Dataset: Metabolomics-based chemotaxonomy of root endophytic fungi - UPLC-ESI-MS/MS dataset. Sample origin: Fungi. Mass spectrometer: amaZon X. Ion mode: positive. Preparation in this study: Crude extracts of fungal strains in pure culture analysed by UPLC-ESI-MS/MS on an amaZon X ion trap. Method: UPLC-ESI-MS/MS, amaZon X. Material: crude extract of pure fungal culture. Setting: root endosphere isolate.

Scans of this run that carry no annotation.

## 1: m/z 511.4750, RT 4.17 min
#mz,rel_int
214.9594,22
229.0217,35
241.0218,15
255.1781,17
308.3030,25
313.1470,16
363.3194,11
379.1354,43
422.0531,34
423.2404,29
449.1250,27
450.1535,52
467.2286,100
467.4151,12
469.3341,10
481.3972,11
493.2195,13
494.2094,29

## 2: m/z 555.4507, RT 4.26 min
#mz,rel_int
257.1136,14
259.0917,16
317.0296,15
405.0280,10
410.3945,8
423.1630,8
449.2481,22
467.1766,26
468.1772,11
493.1897,27
493.3896,12
511.1946,100
511.4954,10
512.2358,13
535.4905,11
536.2614,39
537.2380,9
538.1782,12

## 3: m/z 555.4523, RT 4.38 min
#mz,rel_int
229.0845,13
303.1497,39
305.1780,11
317.0071,20
347.0531,12
352.8041,23
353.2722,11
361.3655,21
377.1467,11
405.0902,15
450.0284,12
467.1632,26
476.2118,10
491.9594,11
493.2093,51
494.2717,18
511.2578,100
533.2750,15

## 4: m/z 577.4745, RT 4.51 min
#mz,rel_int
177.0705,100
189.0572,41
215.1034,83
221.0272,41
239.0871,51
259.0548,59
283.1129,48
327.0460,56
339.0900,34
383.1525,32
445.2468,86
471.2026,47
489.1317,76
489.3453,39
532.9043,40
533.2717,79
534.2880,46
559.2349,63

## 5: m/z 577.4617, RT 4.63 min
#mz,rel_int
177.0914,66
215.0763,69
221.1196,33
239.0819,46
251.1302,26
259.0049,21
283.0987,17
295.0828,19
327.1949,16
339.1272,39
357.1626,19
383.1820,43
401.1698,25
445.2061,21
471.2605,24
489.1505,51
515.0830,23
533.2719,100

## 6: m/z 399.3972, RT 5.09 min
#mz,rel_int
133.0396,53
145.1534,33
177.0822,59
214.0830,100
236.0791,61
283.0905,34
309.2411,19
327.1926,27
339.1882,21
355.1613,36
363.1953,18
371.1494,47
377.7361,20
380.1793,37
381.1723,31
381.9652,22
383.1251,38
390.1797,25

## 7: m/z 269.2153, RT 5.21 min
#mz,rel_int
111.0729,15
141.0519,50
165.1151,16
167.0067,6
174.0572,6
175.0578,13
179.1031,9
181.1069,12
193.0482,5
205.0688,9
207.0843,73
208.1387,8
209.0760,61
219.0338,16
225.0658,46
233.1050,31
251.0754,100
252.0314,10

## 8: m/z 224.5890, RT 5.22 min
#mz,rel_int
104.9447,2
144.8656,2
146.9974,13
147.1016,3
151.0434,6
153.0564,3
163.0529,3
173.0504,16
175.0214,2
176.9829,2
179.0835,21
181.0351,19
191.0872,14
205.0151,100
206.0294,8
207.0559,11

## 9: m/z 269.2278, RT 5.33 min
#mz,rel_int
111.0998,9
139.0432,18
141.0365,49
165.0824,22
175.0554,10
177.0806,10
179.0918,16
181.0900,13
205.0880,12
207.0551,67
209.0895,56
219.0517,25
224.0430,8
225.0750,48
233.0758,44
248.9766,9
251.0600,100
252.0362,8

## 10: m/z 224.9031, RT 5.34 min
#mz,rel_int
105.0927,8
109.0581,21
113.0781,39
119.0804,7
123.1440,10
137.0748,38
139.0950,15
147.1020,19
151.0777,11
152.0220,7
165.0618,100
167.0070,13
175.0116,29
179.0730,67
183.0567,11
193.0257,11
204.9986,14
207.0424,96

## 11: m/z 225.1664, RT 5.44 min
#mz,rel_int
105.1290,12
113.0094,29
121.0887,15
137.1178,14
145.0326,13
147.0565,22
151.1297,13
163.0391,15
165.0571,74
167.0276,13
175.0134,20
179.0759,64
181.0443,66
183.1427,16
191.0500,18
192.9910,17
205.0511,100
207.0489,97

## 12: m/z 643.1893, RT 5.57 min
#mz,rel_int
485.9452,3
488.0580,15
489.1107,3
504.0186,3
512.1493,4
556.2142,3
581.2249,5
585.1378,3
599.2999,8
600.2028,5
605.9834,3
612.2594,3
623.1191,100
624.1587,41
624.8473,3
625.1203,17
626.1473,3
641.2728,5

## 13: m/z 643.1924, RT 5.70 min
#mz,rel_int
461.2012,13
462.1105,13
488.1136,9
511.2450,8
555.1674,15
556.0723,9
579.9835,10
581.2211,18
599.2000,25
600.2637,15
606.1013,9
607.0676,9
623.1708,100
624.1406,82
624.8072,8
625.0964,27
626.0158,8
626.2400,13

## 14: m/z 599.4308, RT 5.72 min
#mz,rel_int
377.1705,20
378.1823,27
493.2553,19
511.2623,46
534.9211,67
535.9890,100
536.8817,23
537.1555,44
555.1737,91
556.2000,27
562.1482,22
564.1292,24
579.0543,28
580.2028,78
580.4716,20
581.0687,33
582.1130,27
597.2800,20

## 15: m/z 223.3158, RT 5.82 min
#mz,rel_int
119.0221,2
121.0378,4
145.0133,4
153.0883,3
177.1273,2
179.0810,6
181.0583,100
190.9940,2
205.0686,12

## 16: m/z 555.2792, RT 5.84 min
#mz,rel_int
215.0351,42
333.0112,65
352.0377,45
354.8989,46
490.1255,39
491.1615,50
492.9185,38
493.2218,41
496.8401,57
507.3664,44
508.2602,37
511.2101,93
512.1124,59
535.1338,65
536.1748,38
537.3932,37
538.0792,100
539.1942,44

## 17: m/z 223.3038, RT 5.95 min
#mz,rel_int
118.9488,2
131.0529,3
147.0230,3
148.9604,3
172.9921,6
177.0443,7
179.0471,7
181.0671,100
181.9135,2
190.0530,2
193.0784,2
203.2603,2
205.0435,28

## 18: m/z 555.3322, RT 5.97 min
#mz,rel_int
257.0669,11
273.0040,40
287.0360,100
288.1392,15
289.0645,28
303.0810,9
305.0294,18
356.0843,9
423.1599,14
511.1879,36
512.1500,13
513.0325,10
519.1089,9
536.1213,27
537.2289,16
537.9727,17
538.2294,12
539.1331,10

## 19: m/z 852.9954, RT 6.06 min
#mz,rel_int
380.2852,5
398.3149,23
399.2695,5
560.3845,5
706.4189,100
707.3564,43
708.3618,10

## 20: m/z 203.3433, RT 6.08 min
#mz,rel_int
160.1468,100
183.0830,26

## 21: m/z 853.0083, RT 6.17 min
#mz,rel_int
398.3497,28
399.3274,5
560.3018,3
706.4396,100
707.4081,44
708.3650,11

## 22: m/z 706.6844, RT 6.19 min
#mz,rel_int
380.2952,11
398.3103,46
399.3263,15
560.3003,100
561.3393,31
562.3445,9

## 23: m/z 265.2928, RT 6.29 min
#mz,rel_int
139.0266,12
175.0198,2
177.0819,2
187.0475,2
191.0451,5
203.0780,100
204.0437,11
218.9677,3
247.0395,71
248.0553,9

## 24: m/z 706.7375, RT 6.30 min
#mz,rel_int
258.9636,6
380.2704,12
398.2859,55
399.2357,7
399.4649,15
560.3242,100
560.5427,15
561.2916,40
572.4314,6
575.2369,7
604.1787,7
643.1041,8
658.9290,11
687.3940,11
688.0920,9
688.3316,14
689.1412,10
699.1158,7

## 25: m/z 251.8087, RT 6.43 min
#mz,rel_int
111.1494,5
131.1345,5
139.0190,14
141.0510,26
167.0481,7
168.0629,5
173.0449,5
175.1445,5
177.0274,8
191.0629,6
195.0832,11
205.1076,15
208.0527,18
209.0787,100
210.0555,8
219.0948,17
233.0611,63
234.0709,9

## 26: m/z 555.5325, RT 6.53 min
#mz,rel_int
248.8050,20
379.1209,21
467.2854,26
468.1764,19
471.0271,31
492.0162,21
493.1076,27
493.9604,24
496.2394,22
510.1898,43
511.1941,100
525.0588,22
526.0570,24
536.0688,51
537.1311,50
538.1015,82
538.9873,55
542.0696,25

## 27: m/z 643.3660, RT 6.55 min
#mz,rel_int
205.0671,11
328.9489,9
417.1685,21
421.0982,10
511.2100,10
530.9636,11
537.2023,22
556.2943,20
581.1091,20
599.2395,33
600.2469,14
607.0418,9
608.1713,10
623.1703,91
624.1535,100
625.0197,20
625.2367,20
626.1072,29

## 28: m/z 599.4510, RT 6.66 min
#mz,rel_int
379.2084,19
382.9239,19
449.2791,18
470.0836,18
494.0038,17
511.2561,19
513.1323,25
546.0298,24
550.1016,16
555.1841,100
562.1820,25
569.0533,19
580.1678,54
580.8058,22
581.2445,42
582.2279,26
583.2131,27
596.8344,19

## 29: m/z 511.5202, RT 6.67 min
#mz,rel_int
315.0957,26
333.1247,22
357.0594,12
385.1294,38
403.1905,100
404.0805,12
405.2223,13
408.1631,12
441.1292,26
453.1953,31
467.1738,25
469.0429,19
477.2321,16
481.0555,34
492.1618,33
493.1684,57
494.1864,14
495.1124,35

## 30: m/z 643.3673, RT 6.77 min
#mz,rel_int
289.0531,21
405.1067,51
467.2015,29
485.1218,22
511.1765,66
513.3819,28
537.2177,21
555.1263,28
557.2693,44
579.9833,31
581.2524,41
599.1951,98
606.9934,33
608.0180,23
623.6169,33
624.1911,100
624.9706,50
626.2150,47

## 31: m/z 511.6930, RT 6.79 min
#mz,rel_int
277.0540,7
315.0114,10
385.1433,13
387.1443,100
403.0957,19
404.1147,12
453.1439,11
455.2708,8
465.0581,7
467.1730,9
474.0258,8
475.2343,11
476.1471,9
477.1857,9
492.2036,18
493.1599,46
494.2412,20
495.1848,34

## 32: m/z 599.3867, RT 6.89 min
#mz,rel_int
196.9976,29
276.9561,44
323.1779,33
331.9919,31
388.0743,28
417.1208,33
417.4227,55
467.0986,47
511.2897,51
537.1500,50
538.2264,62
553.2700,36
555.1472,68
559.1427,33
580.1938,76
581.1129,55
581.2934,35
582.1787,100

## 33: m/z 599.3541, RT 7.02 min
#mz,rel_int
219.0841,21
449.7125,29
465.3970,21
487.2003,27
495.1383,21
511.2935,23
515.3158,21
536.0688,23
537.2048,36
555.1823,97
555.3068,26
556.3036,22
564.1092,31
565.2571,28
580.1638,100
581.0166,44
582.1532,38
583.1486,29

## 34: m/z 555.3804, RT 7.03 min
#mz,rel_int
230.0862,27
376.1786,23
421.1924,34
462.8374,28
469.1892,45
474.0735,38
491.1256,24
493.0853,51
494.1216,26
509.2982,32
510.2534,66
511.2796,100
517.9842,49
535.1545,38
536.2105,87
537.0136,48
537.2777,44
538.1188,56

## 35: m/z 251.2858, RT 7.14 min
#mz,rel_int
111.0942,9
118.9367,3
133.1061,6
141.0125,100
142.0503,4
147.1275,14
156.9788,5
173.0723,5
175.0854,25
176.1285,4
177.0355,34
189.0679,15
191.0605,4
201.0710,3
209.0560,4
219.0309,18
220.9680,2
233.1331,3

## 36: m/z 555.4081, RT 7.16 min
#mz,rel_int
259.0529,20
261.0406,22
305.1751,33
320.0414,45
449.3054,19
457.1917,30
493.1405,50
496.1399,51
510.3039,37
511.2179,69
516.1198,24
518.0725,30
520.2920,22
536.1599,100
537.1471,59
537.5075,23
538.0926,33
539.0032,29

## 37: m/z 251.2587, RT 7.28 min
#mz,rel_int
119.0748,5
139.0995,7
141.0691,65
147.0888,9
157.0907,5
173.1163,8
176.0501,6
177.0072,20
181.0646,100
189.1070,6
205.0685,11
207.0916,6
209.1025,15
219.0865,18
230.9834,5
232.1206,6
233.1272,14
235.9974,12

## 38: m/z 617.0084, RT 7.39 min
#mz,rel_int
290.0803,13
315.0661,9
320.1009,100
321.0928,21
367.1505,12
505.1244,9
554.0743,18
555.0881,20
571.2253,23
572.0822,10
580.1840,11
582.2402,14
588.7930,13
597.1135,31
598.1566,21
599.2507,30
600.1300,16
606.7408,19

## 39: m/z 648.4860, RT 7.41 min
#mz,rel_int
351.0553,52
517.0793,32
518.9596,36
528.1392,37
585.2651,47
586.0154,66
586.9278,47
595.5221,39
602.1667,41
602.8833,38
603.2705,50
604.2321,35
629.2314,100
630.0393,66
630.2552,36
631.0551,51
631.3047,66
632.0609,40

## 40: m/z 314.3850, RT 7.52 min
#mz,rel_int
135.0870,5
151.1068,2
233.2674,3
250.2205,62
251.1555,17
267.0259,3
268.2404,100
269.2522,24
270.1952,3
278.2230,3
296.2147,79
297.2056,18

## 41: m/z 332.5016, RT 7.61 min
#mz,rel_int
267.3178,11
268.2884,3
285.2524,20
286.1744,2
296.1878,4
313.2478,15
314.2128,100
315.2027,9

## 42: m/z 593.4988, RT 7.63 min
#mz,rel_int
249.1420,3
273.0468,12
291.0795,100
292.0803,14
295.0035,2
325.0283,30
326.0363,3
343.0444,33
344.0349,6
575.0933,31
576.1382,10
577.2281,14
578.1799,3

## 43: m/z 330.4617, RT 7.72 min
#mz,rel_int
231.1997,2
266.2370,57
267.1999,14
284.2277,100
285.2842,25
294.2474,4
312.2187,45
313.2429,9

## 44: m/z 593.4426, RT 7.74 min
#mz,rel_int
273.0862,16
283.1083,5
291.0356,69
292.0969,7
325.0353,31
342.9982,24
383.1466,3
401.1311,4
440.1108,3
442.6785,3
467.1170,3
471.1567,4
533.1666,3
558.2703,4
575.0873,24
576.1575,17
577.2113,100
578.2281,11

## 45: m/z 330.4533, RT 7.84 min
#mz,rel_int
241.1616,3
266.2312,48
267.2194,13
268.2368,5
284.2304,100
285.2687,19
294.2748,2
312.2393,39
313.2034,9

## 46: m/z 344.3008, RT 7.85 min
#mz,rel_int
240.1832,4
241.1896,10
280.2247,42
281.2251,15
282.2194,7
298.2314,55
299.2265,10
308.1627,5
309.1918,6
326.2376,100
327.2350,21

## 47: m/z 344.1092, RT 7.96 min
#mz,rel_int
240.2168,100
241.1878,23
242.2511,2
280.2284,6
298.2137,12
326.2539,12

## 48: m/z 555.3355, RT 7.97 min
#mz,rel_int
254.2736,31
268.1086,31
420.1259,33
423.1770,33
430.9576,40
454.9974,32
467.1719,44
469.1396,43
475.1396,64
492.2350,34
508.1197,42
511.1872,58
524.5333,42
536.1935,93
537.1168,74
538.2183,100
539.0397,51
542.4905,77

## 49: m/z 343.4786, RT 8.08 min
#mz,rel_int
207.2092,2
225.1153,3
227.2091,2
240.1846,100
241.1937,8
269.1468,2
280.2504,12
296.0622,3
297.2037,4
298.0449,7
298.2139,7
307.0218,5
313.9435,3
322.8030,5
324.0704,3
325.2989,3
326.1771,19
326.3379,4

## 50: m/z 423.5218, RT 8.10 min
#mz,rel_int
165.0843,12
215.0332,13
223.0707,15
243.1373,10
244.9685,11
256.9989,31
259.0118,13
265.1053,14
267.1616,12
289.2000,10
335.1992,10
353.1051,14
355.1158,100
387.1723,22
404.2100,19
405.2202,97
406.2519,30
415.9222,12

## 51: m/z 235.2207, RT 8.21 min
#mz,rel_int
131.1354,14
135.0948,5
144.0940,5
147.1281,23
157.0925,18
159.1277,100
161.0696,13
165.0514,5
175.0860,36
176.0984,34
179.1073,7
185.0585,25
189.1119,74
191.1209,99
193.0777,9
203.0621,61
207.1097,29
217.1086,23

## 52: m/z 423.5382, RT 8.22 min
#mz,rel_int
187.0489,18
222.9985,20
277.1102,35
281.1039,22
295.1167,100
323.1538,22
333.1511,38
335.0854,26
351.1026,76
352.0556,21
369.1181,92
371.0735,65
387.2881,23
395.1242,21
403.2004,90
404.1696,45
405.1562,63
406.1783,48

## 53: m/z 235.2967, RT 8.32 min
#mz,rel_int
131.1225,10
133.0900,6
144.1011,5
147.0745,23
157.1112,20
159.1389,91
161.1043,11
175.1091,36
176.0739,32
178.9591,5
179.1144,5
185.1140,18
189.0913,68
191.0875,100
193.1053,6
203.0438,60
207.0820,26
217.0757,17

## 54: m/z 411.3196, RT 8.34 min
#mz,rel_int
169.0617,12
180.9932,33
187.0156,14
213.0669,12
225.0338,29
227.0523,14
235.1325,26
269.0962,21
284.2661,13
351.0438,11
362.1772,10
374.2292,13
375.0732,13
391.2103,22
392.2032,36
393.1279,100
394.1423,26
395.4613,12

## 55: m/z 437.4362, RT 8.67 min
#mz,rel_int
212.9765,6
228.9951,4
243.1460,5
281.0007,19
285.1180,6
303.0444,100
304.0820,9
307.0313,9
309.0076,6
310.2401,5
363.1840,5
390.1780,5
393.2449,4
407.2411,4
419.2311,29
420.2729,17
421.1452,16
427.4283,9

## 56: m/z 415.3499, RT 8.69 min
#mz,rel_int
117.0290,3
119.0919,100
120.0788,6
127.0725,7
133.0613,13
134.1033,4
145.0007,4
151.0524,4
247.0356,6
259.0436,5
277.0112,11
279.0969,7
295.0671,21
338.2231,3
396.2257,3
397.1813,14
398.1040,6
398.3620,4

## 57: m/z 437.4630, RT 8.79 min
#mz,rel_int
237.1515,15
239.1293,13
263.0481,12
283.1149,16
295.1570,20
297.1183,14
303.0709,60
349.1515,12
367.1490,20
377.1765,16
393.2404,18
401.1660,12
403.1912,21
417.2218,22
418.2056,24
419.2189,100
420.3020,75
421.1769,32

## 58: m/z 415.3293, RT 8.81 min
#mz,rel_int
119.0858,100
126.9862,7
133.0975,21
217.0678,6
247.0885,10
259.0424,6
276.9871,12
279.0356,5
295.0078,43
312.1758,11
330.2548,11
331.2218,7
338.2289,6
352.1578,7
395.3091,13
396.2678,28
397.2041,18
398.1707,9

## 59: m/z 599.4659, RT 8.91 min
#mz,rel_int
449.1754,36
451.1698,61
461.1361,39
485.2406,33
513.2284,33
525.2081,47
541.1177,54
552.3013,33
555.2166,100
556.1395,48
562.1581,68
563.0670,34
567.0653,69
570.0228,50
580.2679,47
581.0024,94
581.2930,40
582.1181,60

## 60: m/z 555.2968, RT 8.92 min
#mz,rel_int
245.0313,14
343.0096,9
374.2261,44
411.1342,9
469.1107,13
493.2139,9
494.3040,100
495.3315,29
496.2191,10
508.1157,11
511.2101,19
513.1848,9
535.1464,16
536.2891,30
537.0918,12
538.3105,80
545.8524,11
555.2952,8
